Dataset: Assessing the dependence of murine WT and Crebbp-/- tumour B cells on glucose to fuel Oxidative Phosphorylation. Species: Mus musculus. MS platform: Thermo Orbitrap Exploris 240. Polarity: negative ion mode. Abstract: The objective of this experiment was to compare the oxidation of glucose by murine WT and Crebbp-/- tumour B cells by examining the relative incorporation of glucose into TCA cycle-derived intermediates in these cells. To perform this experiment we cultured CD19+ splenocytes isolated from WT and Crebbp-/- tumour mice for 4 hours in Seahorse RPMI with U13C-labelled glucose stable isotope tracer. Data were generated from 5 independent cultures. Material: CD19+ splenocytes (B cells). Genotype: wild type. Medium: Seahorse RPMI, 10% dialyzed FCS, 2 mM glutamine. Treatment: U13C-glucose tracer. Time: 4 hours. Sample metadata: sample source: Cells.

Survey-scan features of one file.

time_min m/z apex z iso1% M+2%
9.72 525.993 1.5e5 - - -
9.72 574.797 6.9e4 - - -
9.72 256.917 6.2e4 - - -
9.74 408.012 1.8e5 - - -
9.74 500.972 9.0e4 - - -
9.74 336.876 6.0e4 - - -
9.74 570.787 3.4e4 - - -
9.75 402.995 3.7e5 1 14 9
9.75 394.846 3.0e5 1 12 -
9.75 165.058 9.9e4 - - -
9.75 362.051 8.7e4 - - -
9.75 554.823 6.4e4 - - -
9.75 412.857 3.3e4 - - -
9.77 356.861 1.4e5 - - -
9.77 450.829 7.7e4 - - -
9.78 197.895 6.1e5 1 12 -
9.78 178.884 4.1e5 - - -
9.78 272.883 3.7e5 - - -
9.78 116.929 3.7e5 - - -
9.78 296.820 3.2e5 - - -
9.78 354.838 2.8e5 - - -
9.78 194.901 2.8e5 - - -
9.78 195.906 2.3e5 - - -
9.78 198.893 1.4e5 - - -
9.78 275.872 1.2e5 - - -
9.78 594.771 3.0e4 - - -
9.81 232.893 1.2e5 - - -
9.81 456.846 6.3e4 - - -
9.81 476.820 5.5e4 - - -
9.81 259.023 3.6e4 - - -
9.81 454.813 3.5e4 - - -
9.81 237.902 3.5e4 - - -
9.81 356.999 3.5e4 - - -
9.83 310.053 4.0e4 - - -
9.83 172.000 3.2e4 - - -
9.84 280.910 4.3e4 - - -
9.84 265.043 4.1e4 - - -
9.86 236.903 6.1e5 - - -
9.86 256.910 8.8e4 - - -
9.86 187.996 8.5e4 - - -
9.86 603.966 7.0e4 - - -
9.88 314.880 6.0e5 - - -
9.88 255.913 1.1e5 - - -
9.88 296.869 1.1e5 - - -
9.88 506.992 9.0e4 1 53 -
9.88 392.857 8.7e4 - - -
9.88 276.895 8.3e4 - - -
9.88 184.986 6.4e4 - - -
9.88 547.975 5.4e4 - - -
9.88 272.924 5.2e4 - - -
9.88 743.930 4.2e4 - - -
9.88 410.868 4.1e4 - - -
9.88 352.861 3.7e4 - - -
9.88 176.944 3.1e4 - - -
9.89 511.005 1.7e5 - - -
9.89 168.981 1.1e5 - - -
9.89 332.891 8.2e4 - - -
9.89 358.887 5.0e4 - - -
9.89 625.933 4.2e4 - - -
9.89 263.475 4.2e4 - - -
9.91 272.883 5.8e5 - - -
9.91 91.022 5.1e5 - - -
9.91 197.895 4.7e5 - - -
9.91 116.929 4.7e5 - - -
9.91 178.884 3.0e5 - - -
9.91 195.906 2.9e5 - - -
9.91 118.952 1.8e5 - - -
9.91 354.839 1.6e5 - - -
9.91 275.872 1.5e5 - - -
9.91 273.883 1.3e5 - - -
9.91 192.911 1.1e5 - - -
9.91 390.868 5.0e4 - - -
9.92 336.888 2.0e5 - - -
9.92 625.949 5.4e4 - - -
9.92 645.953 4.6e4 - - -
9.92 200.943 4.1e4 - - -
9.94 315.880 6.4e4 - - -
9.94 314.961 5.3e4 - - -
9.94 396.854 4.8e4 - - -
9.94 316.877 4.4e4 - - -
9.94 472.811 4.0e4 - - -
9.94 466.001 3.6e4 - - -
9.94 567.950 3.5e4 - - -
9.95 374.847 8.5e4 - - -
9.95 512.009 4.2e4 1 40 -
9.95 374.834 3.1e4 - - -
9.99 527.970 3.5e4 - - -
10.00 226.007 3.0e4 - - -
10.02 197.895 4.3e5 - - -
10.02 195.906 4.3e5 - - -
10.02 178.884 2.6e5 - - -
10.02 352.850 2.1e5 - - -
10.02 350.860 2.0e5 - - -
10.02 275.872 1.9e5 - - -
10.02 192.911 1.5e5 - - -
10.02 273.883 1.4e5 - - -
10.02 527.958 1.1e5 - - -
10.02 180.952 3.2e4 - - -
10.03 220.900 4.3e4 - - -
10.05 214.883 4.4e4 - - -
10.06 314.896 8.4e4 - - -
10.08 387.035 4.6e5 1 11 -
10.08 254.904 3.9e5 - - -
10.08 350.892 8.0e4 - - -
10.08 196.923 7.0e4 - - -
10.08 332.881 5.6e4 - - -
10.10 289.068 5.1e5 1 12 -
10.10 387.044 1.8e5 1 12 -
10.10 271.057 1.6e5 - - -
10.10 236.893 7.0e4 - - -
10.10 196.933 4.4e4 - - -
10.10 447.011 3.9e4 - - -
10.10 216.909 3.8e4 - - -
10.11 402.011 4.4e4 - - -
10.13 200.986 1.2e5 - - -
10.14 152.927 9.1e4 - - -
10.16 236.023 1.2e5 - - -
10.16 180.981 4.3e4 - - -
10.17 294.906 4.8e4 - - -
10.19 443.981 3.4e4 - - -
10.22 88.988 3.1e5 - - -
10.22 611.145 1.6e5 1 26 -
10.22 428.016 1.6e5 - - -
10.22 186.965 5.0e4 - - -
10.22 408.879 3.5e4 - - -
10.24 234.914 2.8e5 - - -
10.24 136.962 9.5e4 - - -
10.24 228.921 8.3e4 - - -
10.24 305.069 4.0e4 - - -
10.24 288.950 3.4e4 - - -
10.24 313.891 3.2e4 - - -
10.25 116.929 5.9e5 - - -
10.25 312.891 1.8e5 - - -
10.25 238.910 1.6e5 - - -
10.25 426.889 3.1e4 - - -
10.27 330.902 1.5e5 1 19 -
10.27 348.912 7.2e4 - - -
10.27 235.913 3.7e4 - - -
10.27 294.880 3.1e4 - - -
10.28 138.971 2.9e5 - - -
10.28 166.975 3.9e4 - - -
10.32 197.895 3.2e5 - - -
10.32 192.911 2.7e5 - - -
10.32 273.883 2.0e5 - - -
10.32 117.929 2.0e5 - - -
10.32 350.860 2.0e5 - - -
10.32 194.901 1.5e5 - - -
10.32 275.872 1.4e5 - - -
10.32 178.884 1.4e5 - - -
10.32 198.893 6.5e4 - - -
10.32 232.925 6.5e4 - - -
10.32 354.839 4.9e4 - - -
10.33 428.006 6.9e4 - - -
10.33 264.942 4.4e4 - - -
10.35 216.919 3.0e5 - - -
10.35 247.057 3.9e4 - - -
10.35 454.829 3.1e4 - - -
10.35 412.860 3.0e4 - - -
10.36 308.048 2.6e5 - - -
10.36 98.956 2.5e5 - - -
10.36 216.909 1.9e5 - - -
10.36 196.923 1.7e5 - - -
10.36 272.914 1.7e5 - - -
10.36 314.896 1.5e5 - - -
10.36 175.937 8.6e4 - - -
10.36 336.878 8.4e4 - - -
10.36 118.942 6.6e4 - - -
10.36 97.960 6.0e4 - - -
10.36 406.025 5.5e4 - - -
10.36 525.983 4.7e4 - - -
10.36 195.927 3.3e4 - - -
10.36 254.866 3.1e4 - - -
10.36 256.900 3.1e4 - - -
10.38 252.915 3.3e5 - - -
10.38 98.967 9.2e4 - - -
10.38 238.901 7.6e4 - - -
10.38 434.852 5.8e4 - - -
10.38 232.884 5.4e4 - - -
10.38 98.964 5.1e4 - - -
10.38 271.925 4.8e4 - - -
10.38 314.871 4.6e4 - - -
10.38 288.987 4.1e4 - - -
10.38 330.861 3.9e4 - - -
10.38 158.935 3.4e4 - - -
10.38 449.988 3.4e4 - - -
10.38 352.842 3.4e4 - - -
10.39 270.925 3.8e5 - - -
10.39 330.892 8.0e4 - - -
10.41 348.903 3.2e5 1 18 15
10.42 129.019 4.9e5 1 8 -
10.42 111.009 1.2e5 - - -
10.44 85.030 3.0e5 - - -
10.44 165.058 9.6e4 - - -
10.44 426.880 4.7e4 - - -
10.50 209.030 1.7e5 - - -
10.50 172.993 4.6e4 - - -
10.50 390.981 4.4e4 - - -
10.50 118.999 3.4e4 - - -
10.53 116.929 6.0e5 - - -
10.53 640.140 5.0e4 - - -
